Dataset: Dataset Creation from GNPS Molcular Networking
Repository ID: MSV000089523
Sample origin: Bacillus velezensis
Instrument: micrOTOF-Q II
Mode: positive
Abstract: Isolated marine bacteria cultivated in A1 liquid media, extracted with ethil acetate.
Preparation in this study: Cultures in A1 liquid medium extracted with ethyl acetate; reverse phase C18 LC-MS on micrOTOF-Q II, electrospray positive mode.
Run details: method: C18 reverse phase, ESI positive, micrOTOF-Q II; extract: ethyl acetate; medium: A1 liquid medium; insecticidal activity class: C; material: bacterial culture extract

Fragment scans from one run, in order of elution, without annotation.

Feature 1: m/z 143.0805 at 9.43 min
Peak: 59.7087, Intensity: 8 / Peak: 112.0169, Intensity: 100 / Peak: 113.0344, Intensity: 49 / Peak: 115.3788, Intensity: 11 / Peak: 117.0489, Intensity: 20

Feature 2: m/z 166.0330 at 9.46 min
Peak: 97.0055, Intensity: 100 / Peak: 97.0688, Intensity: 40 / Peak: 98.9993, Intensity: 26 / Peak: 103.0470, Intensity: 23 / Peak: 105.0605, Intensity: 82 / Peak: 106.0599, Intensity: 33 / Peak: 124.0593, Intensity: 36 / Peak: 125.0655, Intensity: 87 / Peak: 134.0542, Intensity: 30 / Peak: 150.0536, Intensity: 24

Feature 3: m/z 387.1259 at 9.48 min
Peak: 91.0490, Intensity: 100 / Peak: 108.0412, Intensity: 26 / Peak: 130.0527, Intensity: 24 / Peak: 132.0422, Intensity: 23 / Peak: 137.0448, Intensity: 98 / Peak: 138.0456, Intensity: 35 / Peak: 355.0814, Intensity: 25 / Peak: 357.0960, Intensity: 23 / Peak: 369.1372, Intensity: 20 / Peak: 385.2056, Intensity: 50

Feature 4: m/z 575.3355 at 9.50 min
Peak: 98.0879, Intensity: 54 / Peak: 105.0650, Intensity: 29 / Peak: 116.0719, Intensity: 27 / Peak: 315.1310, Intensity: 27 / Peak: 361.2380, Intensity: 87 / Peak: 362.2444, Intensity: 40 / Peak: 412.3060, Intensity: 37 / Peak: 415.2194, Intensity: 100 / Peak: 558.3694, Intensity: 90 / Peak: 559.2061, Intensity: 29

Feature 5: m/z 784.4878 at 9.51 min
Peak: 133.0901, Intensity: 3 / Peak: 309.1835, Intensity: 3 / Peak: 397.2442, Intensity: 2 / Peak: 530.3466, Intensity: 2 / Peak: 617.3931, Intensity: 2 / Peak: 767.4619, Intensity: 33 / Peak: 768.4679, Intensity: 18 / Peak: 769.4743, Intensity: 7 / Peak: 770.4612, Intensity: 2 / Peak: 784.4854, Intensity: 100

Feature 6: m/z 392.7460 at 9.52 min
Peak: 95.0118, Intensity: 47 / Peak: 271.1327, Intensity: 79 / Peak: 279.1652, Intensity: 43 / Peak: 280.2198, Intensity: 54 / Peak: 281.1269, Intensity: 47 / Peak: 295.1816, Intensity: 45 / Peak: 308.1446, Intensity: 57 / Peak: 331.1004, Intensity: 70 / Peak: 375.2071, Intensity: 63 / Peak: 391.1887, Intensity: 100

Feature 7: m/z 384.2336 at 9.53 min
Peak: 115.0143, Intensity: 24 / Peak: 137.0431, Intensity: 22 / Peak: 300.1497, Intensity: 25 / Peak: 324.1783, Intensity: 39 / Peak: 348.1131, Intensity: 23 / Peak: 348.2295, Intensity: 25 / Peak: 351.1686, Intensity: 30 / Peak: 364.1293, Intensity: 24 / Peak: 368.1691, Intensity: 30 / Peak: 382.1596, Intensity: 100

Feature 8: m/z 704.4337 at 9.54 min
Peak: 287.1240, Intensity: 1 / Peak: 325.1146, Intensity: 1 / Peak: 340.1076, Intensity: 1 / Peak: 341.0970, Intensity: 1 / Peak: 362.1582, Intensity: 1 / Peak: 406.1147, Intensity: 1 / Peak: 558.3707, Intensity: 2 / Peak: 560.3491, Intensity: 2 / Peak: 702.4295, Intensity: 1 / Peak: 704.4332, Intensity: 100

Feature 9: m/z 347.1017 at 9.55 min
Peak: 271.0767, Intensity: 7 / Peak: 278.0931, Intensity: 3 / Peak: 288.0856, Intensity: 7 / Peak: 301.0951, Intensity: 4 / Peak: 320.0785, Intensity: 6 / Peak: 329.1582, Intensity: 3 / Peak: 330.1598, Intensity: 5 / Peak: 331.1509, Intensity: 3 / Peak: 345.1369, Intensity: 6 / Peak: 347.1022, Intensity: 100

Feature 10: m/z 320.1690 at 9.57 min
Peak: 95.0403, Intensity: 6 / Peak: 119.0384, Intensity: 15 / Peak: 121.0554, Intensity: 4 / Peak: 130.0609, Intensity: 7 / Peak: 136.0607, Intensity: 100 / Peak: 137.0564, Intensity: 16 / Peak: 148.0622, Intensity: 16 / Peak: 204.1268, Intensity: 8 / Peak: 318.1903, Intensity: 6 / Peak: 320.1675, Intensity: 56

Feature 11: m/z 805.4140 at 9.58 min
Peak: 268.1324, Intensity: 17 / Peak: 351.1290, Intensity: 19 / Peak: 366.2262, Intensity: 23 / Peak: 422.1298, Intensity: 19 / Peak: 464.1404, Intensity: 18 / Peak: 507.0987, Intensity: 20 / Peak: 512.1094, Intensity: 18 / Peak: 653.1516, Intensity: 18 / Peak: 771.2318, Intensity: 18 / Peak: 805.4129, Intensity: 100

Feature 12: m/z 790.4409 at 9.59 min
Peak: 358.1352, Intensity: 5 / Peak: 375.0971, Intensity: 6 / Peak: 383.1189, Intensity: 5 / Peak: 431.2110, Intensity: 5 / Peak: 457.2343, Intensity: 5 / Peak: 475.1888, Intensity: 5 / Peak: 529.1840, Intensity: 5 / Peak: 554.3082, Intensity: 5 / Peak: 702.2325, Intensity: 6 / Peak: 790.4400, Intensity: 100

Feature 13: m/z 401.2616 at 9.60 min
Peak: 100.0367, Intensity: 64 / Peak: 105.0582, Intensity: 17 / Peak: 133.0859, Intensity: 31 / Peak: 267.1304, Intensity: 100 / Peak: 268.1335, Intensity: 22 / Peak: 283.1325, Intensity: 14 / Peak: 309.1863, Intensity: 18 / Peak: 381.1890, Intensity: 27 / Peak: 399.2131, Intensity: 27 / Peak: 399.3122, Intensity: 30

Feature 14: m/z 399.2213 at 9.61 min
Peak: 100.0340, Intensity: 59 / Peak: 101.0373, Intensity: 8 / Peak: 267.1328, Intensity: 100 / Peak: 268.1429, Intensity: 15 / Peak: 284.1049, Intensity: 5 / Peak: 294.0962, Intensity: 5 / Peak: 338.1213, Intensity: 5 / Peak: 368.0898, Intensity: 5 / Peak: 381.2150, Intensity: 6 / Peak: 397.1916, Intensity: 8

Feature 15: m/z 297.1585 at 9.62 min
Peak: 105.0613, Intensity: 3 / Peak: 106.0612, Intensity: 3 / Peak: 118.0731, Intensity: 2 / Peak: 182.0843, Intensity: 2 / Peak: 266.0934, Intensity: 2 / Peak: 279.1504, Intensity: 15 / Peak: 280.1407, Intensity: 5 / Peak: 281.1167, Intensity: 2 / Peak: 295.1523, Intensity: 2 / Peak: 297.1576, Intensity: 100

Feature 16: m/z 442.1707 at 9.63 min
Peak: 262.1101, Intensity: 20 / Peak: 280.1214, Intensity: 100 / Peak: 281.1232, Intensity: 12 / Peak: 282.1196, Intensity: 9 / Peak: 284.1489, Intensity: 10 / Peak: 286.1295, Intensity: 9 / Peak: 355.1853, Intensity: 9 / Peak: 423.1675, Intensity: 12 / Peak: 440.2684, Intensity: 12 / Peak: 442.1747, Intensity: 54

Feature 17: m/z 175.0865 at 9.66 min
Peak: 90.9085, Intensity: 12 / Peak: 104.0461, Intensity: 100 / Peak: 105.0601, Intensity: 12 / Peak: 106.0600, Intensity: 13 / Peak: 115.0351, Intensity: 15 / Peak: 122.0553, Intensity: 18 / Peak: 128.0602, Intensity: 22 / Peak: 131.0616, Intensity: 17 / Peak: 133.0506, Intensity: 12 / Peak: 175.0876, Intensity: 37

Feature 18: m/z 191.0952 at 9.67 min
Peak: 89.0317, Intensity: 100 / Peak: 103.0470, Intensity: 50 / Peak: 106.0691, Intensity: 46 / Peak: 107.0599, Intensity: 46 / Peak: 108.0650, Intensity: 43 / Peak: 116.0465, Intensity: 53 / Peak: 121.0746, Intensity: 54 / Peak: 134.0525, Intensity: 38 / Peak: 148.0689, Intensity: 41 / Peak: 155.0550, Intensity: 42

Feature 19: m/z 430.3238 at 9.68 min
Peak: 98.0883, Intensity: 6 / Peak: 121.0713, Intensity: 3 / Peak: 281.1111, Intensity: 3 / Peak: 327.1361, Intensity: 3 / Peak: 410.3187, Intensity: 3 / Peak: 412.1979, Intensity: 5 / Peak: 412.3227, Intensity: 6 / Peak: 428.1775, Intensity: 6 / Peak: 428.3073, Intensity: 17 / Peak: 430.3271, Intensity: 100

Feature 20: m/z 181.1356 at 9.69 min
Peak: 92.0521, Intensity: 28 / Peak: 93.0520, Intensity: 46 / Peak: 98.0033, Intensity: 30 / Peak: 107.0571, Intensity: 35 / Peak: 110.0552, Intensity: 61 / Peak: 115.0495, Intensity: 37 / Peak: 121.0737, Intensity: 45 / Peak: 122.0744, Intensity: 29 / Peak: 135.0882, Intensity: 100 / Peak: 140.0414, Intensity: 37

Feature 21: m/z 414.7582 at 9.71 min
Peak: 98.0920, Intensity: 69 / Peak: 109.0959, Intensity: 24 / Peak: 133.0830, Intensity: 51 / Peak: 277.1053, Intensity: 18 / Peak: 325.1447, Intensity: 23 / Peak: 326.1257, Intensity: 26 / Peak: 381.2809, Intensity: 25 / Peak: 398.1033, Intensity: 20 / Peak: 412.3217, Intensity: 100 / Peak: 413.1670, Intensity: 44

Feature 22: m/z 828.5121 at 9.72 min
Peak: 273.0784, Intensity: 6 / Peak: 407.1092, Intensity: 6 / Peak: 412.1215, Intensity: 6 / Peak: 533.6799, Intensity: 5 / Peak: 547.3047, Intensity: 6 / Peak: 556.1975, Intensity: 7 / Peak: 811.4883, Intensity: 22 / Peak: 812.4965, Intensity: 21 / Peak: 813.4659, Intensity: 11 / Peak: 828.5038, Intensity: 100

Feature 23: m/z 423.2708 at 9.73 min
Peak: 133.0841, Intensity: 100 / Peak: 134.0884, Intensity: 29 / Peak: 280.1093, Intensity: 25 / Peak: 283.1673, Intensity: 26 / Peak: 309.1807, Intensity: 20 / Peak: 315.1121, Intensity: 18 / Peak: 353.2138, Intensity: 21 / Peak: 407.2067, Intensity: 19 / Peak: 415.2491, Intensity: 20 / Peak: 421.1844, Intensity: 41

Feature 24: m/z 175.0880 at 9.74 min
Peak: 93.0458, Intensity: 32 / Peak: 95.0320, Intensity: 57 / Peak: 102.9614, Intensity: 27 / Peak: 104.0448, Intensity: 100 / Peak: 105.0328, Intensity: 38 / Peak: 106.0208, Intensity: 27 / Peak: 108.0390, Intensity: 30 / Peak: 132.0684, Intensity: 57 / Peak: 145.0735, Intensity: 35 / Peak: 147.0769, Intensity: 36

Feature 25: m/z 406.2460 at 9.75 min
Peak: 270.0683, Intensity: 96 / Peak: 272.1619, Intensity: 64 / Peak: 274.1144, Intensity: 68 / Peak: 284.1306, Intensity: 100 / Peak: 292.1456, Intensity: 52 / Peak: 300.0763, Intensity: 57 / Peak: 356.1463, Intensity: 52 / Peak: 362.1613, Intensity: 55 / Peak: 376.1497, Intensity: 96 / Peak: 391.2390, Intensity: 56

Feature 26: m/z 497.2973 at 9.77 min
Peak: 107.0757, Intensity: 5 / Peak: 120.0799, Intensity: 7 / Peak: 363.0488, Intensity: 5 / Peak: 401.2543, Intensity: 6 / Peak: 461.2676, Intensity: 6 / Peak: 479.2881, Intensity: 59 / Peak: 480.2831, Intensity: 18 / Peak: 481.2981, Intensity: 4 / Peak: 495.1924, Intensity: 7 / Peak: 497.2962, Intensity: 100

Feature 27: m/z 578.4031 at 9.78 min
Peak: 130.0538, Intensity: 6 / Peak: 286.1456, Intensity: 4 / Peak: 300.1380, Intensity: 3 / Peak: 323.1054, Intensity: 6 / Peak: 398.3513, Intensity: 4 / Peak: 512.1042, Intensity: 4 / Peak: 560.2064, Intensity: 4 / Peak: 576.1877, Intensity: 6 / Peak: 576.3789, Intensity: 24 / Peak: 578.4002, Intensity: 100

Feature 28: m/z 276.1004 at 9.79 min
Peak: 95.0516, Intensity: 28 / Peak: 107.0586, Intensity: 33 / Peak: 110.9973, Intensity: 32 / Peak: 115.0507, Intensity: 57 / Peak: 120.0726, Intensity: 34 / Peak: 163.1289, Intensity: 33 / Peak: 251.1533, Intensity: 26 / Peak: 254.0752, Intensity: 34 / Peak: 259.0861, Intensity: 44 / Peak: 274.1083, Intensity: 100

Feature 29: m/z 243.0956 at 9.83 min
Peak: 91.0493, Intensity: 11 / Peak: 102.0399, Intensity: 10 / Peak: 103.0502, Intensity: 100 / Peak: 104.0498, Intensity: 27 / Peak: 116.0449, Intensity: 22 / Peak: 118.0638, Intensity: 19 / Peak: 128.0455, Intensity: 10 / Peak: 129.0466, Intensity: 9 / Peak: 130.0596, Intensity: 27 / Peak: 145.0735, Intensity: 10

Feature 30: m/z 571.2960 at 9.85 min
Peak: 130.0632, Intensity: 59 / Peak: 133.0536, Intensity: 4 / Peak: 286.1520, Intensity: 100 / Peak: 287.1592, Intensity: 13 / Peak: 288.1555, Intensity: 5 / Peak: 290.1530, Intensity: 4 / Peak: 312.1156, Intensity: 5 / Peak: 327.1275, Intensity: 9 / Peak: 328.1439, Intensity: 11 / Peak: 551.2089, Intensity: 4

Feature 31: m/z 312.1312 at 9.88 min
Peak: 91.0466, Intensity: 4 / Peak: 93.0549, Intensity: 4 / Peak: 109.0755, Intensity: 4 / Peak: 122.0527, Intensity: 5 / Peak: 265.1032, Intensity: 4 / Peak: 267.1111, Intensity: 3 / Peak: 284.1373, Intensity: 39 / Peak: 294.0978, Intensity: 4 / Peak: 295.1113, Intensity: 7 / Peak: 312.1330, Intensity: 100

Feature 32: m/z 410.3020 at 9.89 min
Peak: 98.0925, Intensity: 5 / Peak: 286.1195, Intensity: 4 / Peak: 379.1214, Intensity: 4 / Peak: 380.1163, Intensity: 5 / Peak: 392.2876, Intensity: 7 / Peak: 393.1410, Intensity: 3 / Peak: 394.2901, Intensity: 5 / Peak: 395.2721, Intensity: 4 / Peak: 408.2774, Intensity: 7 / Peak: 410.3040, Intensity: 100

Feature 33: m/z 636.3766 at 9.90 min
Peak: 269.1051, Intensity: 46 / Peak: 303.1562, Intensity: 50 / Peak: 328.1401, Intensity: 48 / Peak: 377.1643, Intensity: 48 / Peak: 391.1473, Intensity: 77 / Peak: 591.3237, Intensity: 44 / Peak: 592.1717, Intensity: 54 / Peak: 619.3528, Intensity: 88 / Peak: 620.3616, Intensity: 58 / Peak: 636.3713, Intensity: 100

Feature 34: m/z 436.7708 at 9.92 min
Peak: 121.0614, Intensity: 49 / Peak: 133.0806, Intensity: 100 / Peak: 293.1310, Intensity: 52 / Peak: 301.1472, Intensity: 52 / Peak: 314.1074, Intensity: 56 / Peak: 366.1844, Intensity: 50 / Peak: 419.1547, Intensity: 47 / Peak: 421.1293, Intensity: 76 / Peak: 434.2448, Intensity: 48 / Peak: 435.1739, Intensity: 53

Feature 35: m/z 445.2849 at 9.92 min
Peak: 105.0644, Intensity: 12 / Peak: 133.0849, Intensity: 100 / Peak: 137.0652, Intensity: 11 / Peak: 295.0912, Intensity: 13 / Peak: 327.1996, Intensity: 26 / Peak: 353.2158, Intensity: 26 / Peak: 416.2517, Intensity: 12 / Peak: 426.1886, Intensity: 12 / Peak: 443.2168, Intensity: 23 / Peak: 445.2893, Intensity: 12

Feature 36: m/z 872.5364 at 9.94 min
Peak: 130.0619, Intensity: 50 / Peak: 332.1036, Intensity: 44 / Peak: 400.1552, Intensity: 59 / Peak: 450.1068, Intensity: 44 / Peak: 485.2805, Intensity: 51 / Peak: 659.1418, Intensity: 49 / Peak: 727.8110, Intensity: 60 / Peak: 761.3089, Intensity: 48 / Peak: 856.5051, Intensity: 47 / Peak: 857.5350, Intensity: 100

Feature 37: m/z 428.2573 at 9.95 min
Peak: 98.0888, Intensity: 40 / Peak: 270.0881, Intensity: 24 / Peak: 318.0829, Intensity: 25 / Peak: 348.6650, Intensity: 21 / Peak: 394.1129, Intensity: 22 / Peak: 394.2963, Intensity: 22 / Peak: 408.1506, Intensity: 21 / Peak: 410.3142, Intensity: 35 / Peak: 412.3145, Intensity: 28 / Peak: 426.2863, Intensity: 100

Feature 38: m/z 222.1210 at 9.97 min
Peak: 91.0481, Intensity: 21 / Peak: 93.0633, Intensity: 7 / Peak: 102.0418, Intensity: 6 / Peak: 103.0515, Intensity: 52 / Peak: 104.0555, Intensity: 9 / Peak: 106.0608, Intensity: 2 / Peak: 118.0702, Intensity: 3 / Peak: 121.0635, Intensity: 100 / Peak: 122.0663, Intensity: 13 / Peak: 130.0594, Intensity: 3

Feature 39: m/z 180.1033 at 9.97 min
Peak: 91.0414, Intensity: 28 / Peak: 94.0518, Intensity: 37 / Peak: 101.0847, Intensity: 22 / Peak: 106.0541, Intensity: 63 / Peak: 107.0824, Intensity: 21 / Peak: 115.0411, Intensity: 31 / Peak: 121.0704, Intensity: 100 / Peak: 135.0931, Intensity: 23 / Peak: 148.0975, Intensity: 28 / Peak: 155.0565, Intensity: 29

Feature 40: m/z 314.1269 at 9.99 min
Peak: 91.0527, Intensity: 8 / Peak: 117.0562, Intensity: 8 / Peak: 130.0711, Intensity: 16 / Peak: 279.1234, Intensity: 9 / Peak: 284.1349, Intensity: 13 / Peak: 286.2190, Intensity: 13 / Peak: 294.1015, Intensity: 11 / Peak: 297.1396, Intensity: 12 / Peak: 312.1237, Intensity: 30 / Peak: 314.1311, Intensity: 100

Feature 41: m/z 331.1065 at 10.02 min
Peak: 103.0492, Intensity: 3 / Peak: 117.0488, Intensity: 2 / Peak: 130.0625, Intensity: 16 / Peak: 131.0688, Intensity: 3 / Peak: 143.0667, Intensity: 2 / Peak: 158.0556, Intensity: 2 / Peak: 314.1868, Intensity: 5 / Peak: 315.1821, Intensity: 3 / Peak: 329.1342, Intensity: 3 / Peak: 331.1079, Intensity: 100

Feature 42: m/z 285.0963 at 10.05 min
Peak: 103.0518, Intensity: 45 / Peak: 104.0428, Intensity: 44 / Peak: 108.0434, Intensity: 60 / Peak: 118.0605, Intensity: 78 / Peak: 128.0708, Intensity: 42 / Peak: 129.0598, Intensity: 52 / Peak: 130.0753, Intensity: 100 / Peak: 154.0591, Intensity: 83 / Peak: 255.0849, Intensity: 47 / Peak: 267.1214, Intensity: 51

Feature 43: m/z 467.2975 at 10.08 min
Peak: 117.0820, Intensity: 14 / Peak: 133.0852, Intensity: 100 / Peak: 283.1788, Intensity: 12 / Peak: 309.1938, Intensity: 22 / Peak: 311.1310, Intensity: 18 / Peak: 318.1762, Intensity: 14 / Peak: 327.1985, Intensity: 20 / Peak: 329.1318, Intensity: 12 / Peak: 353.2200, Intensity: 21 / Peak: 465.2224, Intensity: 25

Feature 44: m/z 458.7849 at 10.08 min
Peak: 133.0855, Intensity: 53 / Peak: 269.1373, Intensity: 67 / Peak: 283.1817, Intensity: 56 / Peak: 301.0679, Intensity: 87 / Peak: 303.1138, Intensity: 55 / Peak: 309.1407, Intensity: 61 / Peak: 331.0883, Intensity: 57 / Peak: 395.2174, Intensity: 95 / Peak: 456.2137, Intensity: 60 / Peak: 457.2667, Intensity: 100

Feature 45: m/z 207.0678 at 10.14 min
Peak: 92.0499, Intensity: 21 / Peak: 102.0403, Intensity: 18 / Peak: 103.0513, Intensity: 28 / Peak: 105.0694, Intensity: 76 / Peak: 109.0267, Intensity: 100 / Peak: 112.9301, Intensity: 19 / Peak: 122.0218, Intensity: 28 / Peak: 125.0401, Intensity: 20 / Peak: 131.0670, Intensity: 20 / Peak: 149.0282, Intensity: 25

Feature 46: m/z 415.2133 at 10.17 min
Peak: 96.0396, Intensity: 4 / Peak: 98.0924, Intensity: 10 / Peak: 100.0367, Intensity: 100 / Peak: 101.0397, Intensity: 9 / Peak: 105.0640, Intensity: 4 / Peak: 112.0327, Intensity: 13 / Peak: 126.0564, Intensity: 6 / Peak: 283.1297, Intensity: 21 / Peak: 413.3121, Intensity: 20 / Peak: 415.2083, Intensity: 18

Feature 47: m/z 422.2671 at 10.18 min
Peak: 124.0294, Intensity: 6 / Peak: 300.1306, Intensity: 19 / Peak: 363.2322, Intensity: 6 / Peak: 393.2319, Intensity: 5 / Peak: 404.2452, Intensity: 12 / Peak: 406.2309, Intensity: 14 / Peak: 407.2516, Intensity: 6 / Peak: 408.2354, Intensity: 6 / Peak: 420.1337, Intensity: 5 / Peak: 422.2641, Intensity: 100

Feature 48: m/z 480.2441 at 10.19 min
Peak: 119.0421, Intensity: 13 / Peak: 130.0614, Intensity: 6 / Peak: 147.0388, Intensity: 12 / Peak: 255.0815, Intensity: 6 / Peak: 289.0849, Intensity: 7 / Peak: 316.2136, Intensity: 19 / Peak: 334.2089, Intensity: 100 / Peak: 335.2176, Intensity: 24 / Peak: 369.1507, Intensity: 8 / Peak: 460.2047, Intensity: 7

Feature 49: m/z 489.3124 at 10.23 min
Peak: 89.0528, Intensity: 30 / Peak: 117.0867, Intensity: 15 / Peak: 131.0793, Intensity: 17 / Peak: 133.0845, Intensity: 100 / Peak: 309.1884, Intensity: 24 / Peak: 327.1951, Intensity: 17 / Peak: 360.1570, Intensity: 18 / Peak: 428.2649, Intensity: 14 / Peak: 459.2748, Intensity: 14 / Peak: 487.2023, Intensity: 32

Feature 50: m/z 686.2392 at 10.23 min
Peak: 102.0510, Intensity: 17 / Peak: 113.0578, Intensity: 8 / Peak: 455.1225, Intensity: 9 / Peak: 465.1363, Intensity: 7 / Peak: 556.1821, Intensity: 100 / Peak: 557.1873, Intensity: 32 / Peak: 558.1740, Intensity: 11 / Peak: 683.3644, Intensity: 7 / Peak: 684.2335, Intensity: 6 / Peak: 686.2436, Intensity: 31

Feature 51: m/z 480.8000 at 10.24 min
Peak: 109.0693, Intensity: 25 / Peak: 133.0744, Intensity: 22 / Peak: 147.0420, Intensity: 39 / Peak: 316.2000, Intensity: 40 / Peak: 317.2068, Intensity: 18 / Peak: 334.2106, Intensity: 100 / Peak: 368.1229, Intensity: 17 / Peak: 441.3286, Intensity: 16 / Peak: 478.2140, Intensity: 31 / Peak: 479.1932, Intensity: 54

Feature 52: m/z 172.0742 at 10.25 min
Peak: 95.0833, Intensity: 25 / Peak: 102.0404, Intensity: 100 / Peak: 103.0446, Intensity: 85 / Peak: 113.0255, Intensity: 44 / Peak: 115.0729, Intensity: 25 / Peak: 129.0607, Intensity: 38 / Peak: 130.0395, Intensity: 49 / Peak: 131.0577, Intensity: 34 / Peak: 134.0570, Intensity: 24 / Peak: 144.0757, Intensity: 20

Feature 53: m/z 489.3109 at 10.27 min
Peak: 133.0824, Intensity: 100 / Peak: 134.0967, Intensity: 23 / Peak: 135.0863, Intensity: 25 / Peak: 283.1676, Intensity: 28 / Peak: 309.1804, Intensity: 71 / Peak: 353.2273, Intensity: 32 / Peak: 367.1334, Intensity: 22 / Peak: 368.1983, Intensity: 21 / Peak: 378.2845, Intensity: 21 / Peak: 397.2344, Intensity: 44

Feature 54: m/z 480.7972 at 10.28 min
Peak: 117.0841, Intensity: 41 / Peak: 133.0849, Intensity: 100 / Peak: 136.0665, Intensity: 57 / Peak: 269.1142, Intensity: 47 / Peak: 334.2132, Intensity: 100 / Peak: 335.2173, Intensity: 53 / Peak: 353.2144, Intensity: 49 / Peak: 465.2023, Intensity: 67 / Peak: 478.2376, Intensity: 50 / Peak: 479.2082, Intensity: 59

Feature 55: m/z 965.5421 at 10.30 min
Peak: 286.1234, Intensity: 17 / Peak: 414.1418, Intensity: 17 / Peak: 483.2108, Intensity: 17 / Peak: 509.1897, Intensity: 17 / Peak: 601.5498, Intensity: 17 / Peak: 638.3835, Intensity: 27 / Peak: 678.2651, Intensity: 21 / Peak: 901.8458, Intensity: 18 / Peak: 951.3113, Intensity: 19 / Peak: 965.5370, Intensity: 100

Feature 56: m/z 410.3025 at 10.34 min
Peak: 98.0933, Intensity: 16 / Peak: 105.0704, Intensity: 1 / Peak: 109.0964, Intensity: 1 / Peak: 133.0974, Intensity: 2 / Peak: 260.2304, Intensity: 1 / Peak: 280.0828, Intensity: 1 / Peak: 366.2764, Intensity: 2 / Peak: 378.2733, Intensity: 1 / Peak: 394.2888, Intensity: 1 / Peak: 410.3019, Intensity: 100

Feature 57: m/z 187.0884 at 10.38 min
Peak: 91.0484, Intensity: 42 / Peak: 103.0494, Intensity: 28 / Peak: 104.0539, Intensity: 31 / Peak: 105.0622, Intensity: 25 / Peak: 115.0563, Intensity: 42 / Peak: 117.0557, Intensity: 67 / Peak: 118.0448, Intensity: 31 / Peak: 119.0457, Intensity: 90 / Peak: 120.0404, Intensity: 100 / Peak: 187.0849, Intensity: 84

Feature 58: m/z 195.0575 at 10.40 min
Peak: 89.0328, Intensity: 52 / Peak: 94.0592, Intensity: 60 / Peak: 104.0584, Intensity: 38 / Peak: 109.0814, Intensity: 68 / Peak: 110.9920, Intensity: 58 / Peak: 113.0320, Intensity: 100 / Peak: 118.0646, Intensity: 35 / Peak: 123.0273, Intensity: 36 / Peak: 125.0320, Intensity: 35 / Peak: 136.0705, Intensity: 72

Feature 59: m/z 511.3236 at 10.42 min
Peak: 89.0559, Intensity: 14 / Peak: 133.0836, Intensity: 100 / Peak: 265.1666, Intensity: 15 / Peak: 283.1620, Intensity: 12 / Peak: 309.1891, Intensity: 26 / Peak: 353.2123, Intensity: 25 / Peak: 397.2543, Intensity: 12 / Peak: 415.2688, Intensity: 17 / Peak: 478.3223, Intensity: 12 / Peak: 509.2505, Intensity: 19

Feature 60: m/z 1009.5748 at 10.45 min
Peak: 327.1640, Intensity: 4 / Peak: 405.0497, Intensity: 4 / Peak: 473.7129, Intensity: 5 / Peak: 474.2886, Intensity: 5 / Peak: 511.3101, Intensity: 4 / Peak: 540.2213, Intensity: 5 / Peak: 575.2209, Intensity: 5 / Peak: 594.3067, Intensity: 4 / Peak: 685.2616, Intensity: 4 / Peak: 1009.5715, Intensity: 100

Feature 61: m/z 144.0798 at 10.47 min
Peak: 90.0376, Intensity: 8 / Peak: 102.0440, Intensity: 28 / Peak: 103.0435, Intensity: 11 / Peak: 109.8461, Intensity: 17 / Peak: 113.0288, Intensity: 100 / Peak: 115.0538, Intensity: 98 / Peak: 126.0258, Intensity: 32 / Peak: 129.0407, Intensity: 32 / Peak: 141.0433, Intensity: 37

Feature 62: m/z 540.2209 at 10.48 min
Peak: 88.0701, Intensity: 6 / Peak: 100.0765, Intensity: 7 / Peak: 114.0900, Intensity: 7 / Peak: 132.0992, Intensity: 13 / Peak: 281.0601, Intensity: 6 / Peak: 293.0734, Intensity: 7 / Peak: 305.0710, Intensity: 14 / Peak: 336.2643, Intensity: 5 / Peak: 538.2252, Intensity: 12 / Peak: 540.2200, Intensity: 100

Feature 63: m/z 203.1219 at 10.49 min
Peak: 91.0493, Intensity: 15 / Peak: 115.0520, Intensity: 86 / Peak: 116.0552, Intensity: 26 / Peak: 117.0597, Intensity: 58 / Peak: 118.0637, Intensity: 10 / Peak: 127.0498, Intensity: 6 / Peak: 142.0634, Intensity: 6 / Peak: 143.0728, Intensity: 24 / Peak: 144.0799, Intensity: 100 / Peak: 145.0827, Intensity: 11

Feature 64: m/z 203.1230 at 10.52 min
Peak: 91.0501, Intensity: 8 / Peak: 115.0522, Intensity: 68 / Peak: 116.0561, Intensity: 18 / Peak: 117.0599, Intensity: 44 / Peak: 118.0609, Intensity: 8 / Peak: 128.0495, Intensity: 7 / Peak: 142.0644, Intensity: 5 / Peak: 143.0722, Intensity: 24 / Peak: 144.0798, Intensity: 100 / Peak: 145.0828, Intensity: 13

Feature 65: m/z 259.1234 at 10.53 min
Peak: 91.0497, Intensity: 4 / Peak: 103.0512, Intensity: 1 / Peak: 122.0573, Intensity: 1 / Peak: 128.0497, Intensity: 2 / Peak: 141.0550, Intensity: 1 / Peak: 154.0634, Intensity: 10 / Peak: 155.0661, Intensity: 3 / Peak: 182.0752, Intensity: 2 / Peak: 257.1052, Intensity: 4 / Peak: 259.1219, Intensity: 100

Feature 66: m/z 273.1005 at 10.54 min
Peak: 103.0494, Intensity: 3 / Peak: 104.0500, Intensity: 3 / Peak: 128.0532, Intensity: 3 / Peak: 253.0879, Intensity: 5 / Peak: 254.1007, Intensity: 3 / Peak: 255.0952, Intensity: 12 / Peak: 256.0997, Intensity: 11 / Peak: 257.0900, Intensity: 4 / Peak: 271.1094, Intensity: 3 / Peak: 273.1032, Intensity: 100

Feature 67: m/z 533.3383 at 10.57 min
Peak: 133.0825, Intensity: 100 / Peak: 265.1669, Intensity: 29 / Peak: 309.1885, Intensity: 16 / Peak: 316.1742, Intensity: 23 / Peak: 327.2016, Intensity: 28 / Peak: 353.2092, Intensity: 42 / Peak: 397.2315, Intensity: 20 / Peak: 441.2628, Intensity: 34 / Peak: 452.1762, Intensity: 21 / Peak: 453.1605, Intensity: 19

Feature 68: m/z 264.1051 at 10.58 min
Peak: 97.0071, Intensity: 14 / Peak: 103.0517, Intensity: 43 / Peak: 104.0573, Intensity: 18 / Peak: 115.0539, Intensity: 22 / Peak: 116.0619, Intensity: 24 / Peak: 130.0642, Intensity: 56 / Peak: 141.0648, Intensity: 14 / Peak: 147.0264, Intensity: 15 / Peak: 246.0949, Intensity: 100 / Peak: 247.0983, Intensity: 26

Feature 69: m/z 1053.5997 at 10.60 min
Peak: 332.1319, Intensity: 3 / Peak: 398.3333, Intensity: 3 / Peak: 519.2823, Intensity: 3 / Peak: 659.1851, Intensity: 3 / Peak: 706.4470, Intensity: 42 / Peak: 707.4465, Intensity: 32 / Peak: 708.4641, Intensity: 4 / Peak: 723.4377, Intensity: 3 / Peak: 929.3616, Intensity: 4 / Peak: 1053.6063, Intensity: 100

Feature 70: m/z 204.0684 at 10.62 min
Peak: 89.0315, Intensity: 8 / Peak: 91.0490, Intensity: 21 / Peak: 115.0517, Intensity: 100 / Peak: 116.0520, Intensity: 51 / Peak: 117.0602, Intensity: 66 / Peak: 127.0463, Intensity: 8 / Peak: 142.0643, Intensity: 8 / Peak: 143.0706, Intensity: 21 / Peak: 144.0790, Intensity: 62 / Peak: 145.0829, Intensity: 9

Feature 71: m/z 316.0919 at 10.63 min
Peak: 91.0451, Intensity: 15 / Peak: 106.0613, Intensity: 25 / Peak: 118.0611, Intensity: 21 / Peak: 120.0465, Intensity: 54 / Peak: 130.0629, Intensity: 50 / Peak: 131.0626, Intensity: 14 / Peak: 270.1620, Intensity: 63 / Peak: 298.1549, Intensity: 100 / Peak: 299.1555, Intensity: 53 / Peak: 314.1384, Intensity: 29

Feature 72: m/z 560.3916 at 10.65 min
Peak: 98.0916, Intensity: 4 / Peak: 264.1004, Intensity: 5 / Peak: 316.1094, Intensity: 3 / Peak: 380.3192, Intensity: 3 / Peak: 384.1277, Intensity: 3 / Peak: 398.3272, Intensity: 3 / Peak: 543.3802, Intensity: 4 / Peak: 544.1498, Intensity: 3 / Peak: 558.2365, Intensity: 6 / Peak: 560.3900, Intensity: 100

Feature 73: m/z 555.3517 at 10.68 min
Peak: 133.0823, Intensity: 100 / Peak: 134.0941, Intensity: 38 / Peak: 264.1042, Intensity: 44 / Peak: 283.1652, Intensity: 38 / Peak: 309.1998, Intensity: 51 / Peak: 319.0888, Intensity: 51 / Peak: 327.2062, Intensity: 34 / Peak: 353.2063, Intensity: 39 / Peak: 536.1732, Intensity: 53 / Peak: 553.2679, Intensity: 44

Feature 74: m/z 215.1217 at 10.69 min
Peak: 91.0592, Intensity: 20 / Peak: 103.0482, Intensity: 21 / Peak: 105.0374, Intensity: 33 / Peak: 107.0538, Intensity: 97 / Peak: 108.0564, Intensity: 25 / Peak: 115.0509, Intensity: 64 / Peak: 121.0734, Intensity: 100 / Peak: 127.0494, Intensity: 30 / Peak: 131.0634, Intensity: 14 / Peak: 139.0835, Intensity: 31

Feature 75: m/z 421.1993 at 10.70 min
Peak: 124.0354, Intensity: 22 / Peak: 273.1094, Intensity: 11 / Peak: 282.1164, Intensity: 21 / Peak: 300.1335, Intensity: 32 / Peak: 378.1516, Intensity: 100 / Peak: 379.1527, Intensity: 28 / Peak: 383.2206, Intensity: 12 / Peak: 403.1630, Intensity: 17 / Peak: 404.2576, Intensity: 11 / Peak: 419.1730, Intensity: 12

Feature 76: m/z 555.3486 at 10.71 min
Peak: 115.0673, Intensity: 23 / Peak: 133.0790, Intensity: 93 / Peak: 300.1656, Intensity: 100 / Peak: 309.1879, Intensity: 61 / Peak: 319.0970, Intensity: 26 / Peak: 353.2113, Intensity: 41 / Peak: 397.2457, Intensity: 36 / Peak: 415.2500, Intensity: 24 / Peak: 441.2719, Intensity: 28 / Peak: 536.1806, Intensity: 77

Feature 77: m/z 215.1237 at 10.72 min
Peak: 94.0604, Intensity: 15 / Peak: 103.0515, Intensity: 19 / Peak: 105.0377, Intensity: 77 / Peak: 106.0519, Intensity: 11 / Peak: 107.0502, Intensity: 53 / Peak: 110.0570, Intensity: 46 / Peak: 115.0543, Intensity: 54 / Peak: 121.0725, Intensity: 100 / Peak: 128.0620, Intensity: 18 / Peak: 139.0795, Intensity: 18

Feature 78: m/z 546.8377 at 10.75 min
Peak: 95.0026, Intensity: 28 / Peak: 261.1066, Intensity: 24 / Peak: 262.0945, Intensity: 20 / Peak: 271.1181, Intensity: 24 / Peak: 284.1219, Intensity: 20 / Peak: 398.1432, Intensity: 21 / Peak: 432.1320, Intensity: 27 / Peak: 448.1396, Intensity: 33 / Peak: 544.1804, Intensity: 88 / Peak: 545.1810, Intensity: 100

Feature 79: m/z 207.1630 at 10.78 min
Peak: 94.0257, Intensity: 36 / Peak: 105.0676, Intensity: 100 / Peak: 107.0634, Intensity: 77 / Peak: 109.0186, Intensity: 35 / Peak: 109.0749, Intensity: 40 / Peak: 114.0410, Intensity: 36 / Peak: 120.0802, Intensity: 39 / Peak: 121.0145, Intensity: 45 / Peak: 135.0933, Intensity: 42 / Peak: 162.0794, Intensity: 49

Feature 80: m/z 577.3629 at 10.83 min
Peak: 117.0897, Intensity: 30 / Peak: 131.0645, Intensity: 27 / Peak: 133.0852, Intensity: 100 / Peak: 177.1105, Intensity: 27 / Peak: 265.1643, Intensity: 37 / Peak: 309.1786, Intensity: 35 / Peak: 333.1227, Intensity: 28 / Peak: 354.2096, Intensity: 29 / Peak: 397.2230, Intensity: 35 / Peak: 526.1722, Intensity: 42

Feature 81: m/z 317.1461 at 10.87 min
Peak: 91.0487, Intensity: 27 / Peak: 105.0633, Intensity: 55 / Peak: 107.0493, Intensity: 21 / Peak: 115.0490, Intensity: 47 / Peak: 117.0551, Intensity: 33 / Peak: 118.0574, Intensity: 42 / Peak: 119.0459, Intensity: 86 / Peak: 120.0443, Intensity: 83 / Peak: 187.0884, Intensity: 100 / Peak: 188.0867, Intensity: 30

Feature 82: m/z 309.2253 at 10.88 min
Peak: 95.0078, Intensity: 58 / Peak: 99.0342, Intensity: 43 / Peak: 116.0423, Intensity: 85 / Peak: 119.0670, Intensity: 49 / Peak: 134.0966, Intensity: 49 / Peak: 262.1024, Intensity: 61 / Peak: 278.1253, Intensity: 59 / Peak: 291.0652, Intensity: 100 / Peak: 292.1779, Intensity: 66 / Peak: 307.1527, Intensity: 89

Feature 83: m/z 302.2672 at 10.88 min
Peak: 103.0537, Intensity: 7 / Peak: 106.0791, Intensity: 5 / Peak: 130.0635, Intensity: 43 / Peak: 131.0662, Intensity: 6 / Peak: 284.2615, Intensity: 13 / Peak: 285.1583, Intensity: 5 / Peak: 286.2781, Intensity: 6 / Peak: 287.0861, Intensity: 14 / Peak: 300.1718, Intensity: 4 / Peak: 302.2654, Intensity: 100

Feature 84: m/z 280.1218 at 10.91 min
Peak: 96.9812, Intensity: 24 / Peak: 107.0450, Intensity: 42 / Peak: 108.0490, Intensity: 100 / Peak: 121.0475, Intensity: 41 / Peak: 133.0468, Intensity: 58 / Peak: 135.0654, Intensity: 58 / Peak: 149.0658, Intensity: 32 / Peak: 165.0226, Intensity: 23 / Peak: 262.1095, Intensity: 70 / Peak: 280.1224, Intensity: 57

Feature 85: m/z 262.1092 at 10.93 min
Peak: 102.9616, Intensity: 33 / Peak: 105.0693, Intensity: 54 / Peak: 108.0456, Intensity: 100 / Peak: 111.0377, Intensity: 38 / Peak: 117.0626, Intensity: 45 / Peak: 122.0488, Intensity: 34 / Peak: 131.0653, Intensity: 48 / Peak: 143.0642, Intensity: 34 / Peak: 144.0728, Intensity: 74 / Peak: 260.1189, Intensity: 69

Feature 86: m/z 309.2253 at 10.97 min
Peak: 94.0564, Intensity: 56 / Peak: 105.0716, Intensity: 67 / Peak: 117.0612, Intensity: 50 / Peak: 119.0754, Intensity: 53 / Peak: 130.0604, Intensity: 60 / Peak: 262.0924, Intensity: 67 / Peak: 290.2127, Intensity: 52 / Peak: 292.1082, Intensity: 100 / Peak: 294.0929, Intensity: 48 / Peak: 307.1327, Intensity: 53

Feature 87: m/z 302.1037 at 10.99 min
Peak: 103.0496, Intensity: 13 / Peak: 106.0308, Intensity: 9 / Peak: 124.0352, Intensity: 12 / Peak: 130.0632, Intensity: 66 / Peak: 131.0699, Intensity: 10 / Peak: 283.0986, Intensity: 9 / Peak: 286.2694, Intensity: 16 / Peak: 287.0856, Intensity: 11 / Peak: 300.1695, Intensity: 20 / Peak: 302.1050, Intensity: 100

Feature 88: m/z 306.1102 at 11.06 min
Peak: 91.0511, Intensity: 1 / Peak: 105.0642, Intensity: 2 / Peak: 130.0655, Intensity: 1 / Peak: 217.0783, Intensity: 1 / Peak: 246.0954, Intensity: 2 / Peak: 247.0881, Intensity: 1 / Peak: 274.0855, Intensity: 15 / Peak: 275.0844, Intensity: 3 / Peak: 304.1700, Intensity: 1 / Peak: 306.1106, Intensity: 100

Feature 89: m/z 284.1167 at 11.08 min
Peak: 104.0476, Intensity: 3 / Peak: 115.0538, Intensity: 8 / Peak: 117.0517, Intensity: 4 / Peak: 130.0625, Intensity: 5 / Peak: 257.0977, Intensity: 3 / Peak: 266.1040, Intensity: 4 / Peak: 267.0939, Intensity: 3 / Peak: 268.1417, Intensity: 3 / Peak: 282.1030, Intensity: 8 / Peak: 284.1162, Intensity: 100

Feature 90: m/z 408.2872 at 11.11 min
Peak: 105.0715, Intensity: 1 / Peak: 106.0587, Intensity: 1 / Peak: 107.0746, Intensity: 1 / Peak: 120.0792, Intensity: 9 / Peak: 121.0875, Intensity: 3 / Peak: 134.0960, Intensity: 1 / Peak: 143.0717, Intensity: 1 / Peak: 390.2716, Intensity: 1 / Peak: 406.2115, Intensity: 1 / Peak: 408.2875, Intensity: 100

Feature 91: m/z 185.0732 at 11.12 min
Peak: 97.0039, Intensity: 25 / Peak: 103.0519, Intensity: 50 / Peak: 104.0538, Intensity: 14 / Peak: 113.0361, Intensity: 71 / Peak: 114.0413, Intensity: 36 / Peak: 115.0505, Intensity: 42 / Peak: 126.0326, Intensity: 13 / Peak: 130.0603, Intensity: 58 / Peak: 140.0484, Intensity: 100 / Peak: 141.0540, Intensity: 17

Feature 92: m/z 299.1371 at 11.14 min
Peak: 103.0473, Intensity: 6 / Peak: 105.0490, Intensity: 3 / Peak: 114.0766, Intensity: 4 / Peak: 124.0376, Intensity: 6 / Peak: 128.0485, Intensity: 4 / Peak: 129.0631, Intensity: 4 / Peak: 130.0649, Intensity: 10 / Peak: 131.0697, Intensity: 4 / Peak: 297.1651, Intensity: 6 / Peak: 299.1347, Intensity: 100

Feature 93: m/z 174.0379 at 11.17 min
Peak: 102.0415, Intensity: 100 / Peak: 103.0520, Intensity: 68 / Peak: 104.0475, Intensity: 33 / Peak: 105.0535, Intensity: 20 / Peak: 113.0483, Intensity: 38 / Peak: 116.0512, Intensity: 32 / Peak: 117.0483, Intensity: 26 / Peak: 129.0542, Intensity: 67 / Peak: 130.0674, Intensity: 38 / Peak: 130.1459, Intensity: 22

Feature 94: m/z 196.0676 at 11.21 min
Peak: 86.9667, Intensity: 34 / Peak: 94.0371, Intensity: 56 / Peak: 97.0110, Intensity: 35 / Peak: 104.0445, Intensity: 39 / Peak: 106.0636, Intensity: 58 / Peak: 107.0740, Intensity: 48 / Peak: 109.0090, Intensity: 32 / Peak: 121.0614, Intensity: 100 / Peak: 122.0761, Intensity: 32 / Peak: 123.0627, Intensity: 53

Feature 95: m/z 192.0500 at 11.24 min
Peak: 102.0402, Intensity: 51 / Peak: 103.0492, Intensity: 100 / Peak: 107.0549, Intensity: 55 / Peak: 115.0486, Intensity: 25 / Peak: 116.0441, Intensity: 22 / Peak: 117.0630, Intensity: 16 / Peak: 128.0484, Intensity: 17 / Peak: 129.0512, Intensity: 27 / Peak: 130.0633, Intensity: 32 / Peak: 174.0389, Intensity: 30

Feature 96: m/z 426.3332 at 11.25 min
Peak: 105.0628, Intensity: 1 / Peak: 107.0767, Intensity: 1 / Peak: 126.1221, Intensity: 1 / Peak: 269.0755, Intensity: 1 / Peak: 287.2348, Intensity: 1 / Peak: 361.1752, Intensity: 1 / Peak: 378.1240, Intensity: 1 / Peak: 410.3137, Intensity: 1 / Peak: 411.3166, Intensity: 2 / Peak: 426.3331, Intensity: 100

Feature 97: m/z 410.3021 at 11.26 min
Peak: 98.0929, Intensity: 51 / Peak: 105.0654, Intensity: 3 / Peak: 126.1273, Intensity: 3 / Peak: 133.1008, Intensity: 4 / Peak: 380.2886, Intensity: 3 / Peak: 394.2894, Intensity: 4 / Peak: 395.2805, Intensity: 3 / Peak: 396.2865, Intensity: 3 / Peak: 408.2814, Intensity: 9 / Peak: 410.3022, Intensity: 100

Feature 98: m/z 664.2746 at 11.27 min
Peak: 132.0982, Intensity: 51 / Peak: 345.1800, Intensity: 35 / Peak: 353.2039, Intensity: 48 / Peak: 375.0868, Intensity: 35 / Peak: 412.3156, Intensity: 41 / Peak: 435.1260, Intensity: 48 / Peak: 453.1234, Intensity: 100 / Peak: 646.2614, Intensity: 83 / Peak: 647.2603, Intensity: 57 / Peak: 664.2733, Intensity: 99

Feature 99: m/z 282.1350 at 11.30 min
Peak: 106.0391, Intensity: 12 / Peak: 121.0479, Intensity: 100 / Peak: 122.0545, Intensity: 21 / Peak: 123.0643, Intensity: 33 / Peak: 148.0616, Intensity: 60 / Peak: 149.0617, Intensity: 9 / Peak: 196.0676, Intensity: 13 / Peak: 262.1099, Intensity: 47 / Peak: 263.1124, Intensity: 17 / Peak: 280.1220, Intensity: 21

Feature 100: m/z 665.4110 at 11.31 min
Peak: 283.1654, Intensity: 39 / Peak: 321.0720, Intensity: 100 / Peak: 381.1581, Intensity: 29 / Peak: 391.1093, Intensity: 29 / Peak: 407.1511, Intensity: 33 / Peak: 411.1391, Intensity: 34 / Peak: 412.3166, Intensity: 40 / Peak: 453.1270, Intensity: 42 / Peak: 472.1439, Intensity: 28 / Peak: 573.2176, Intensity: 34
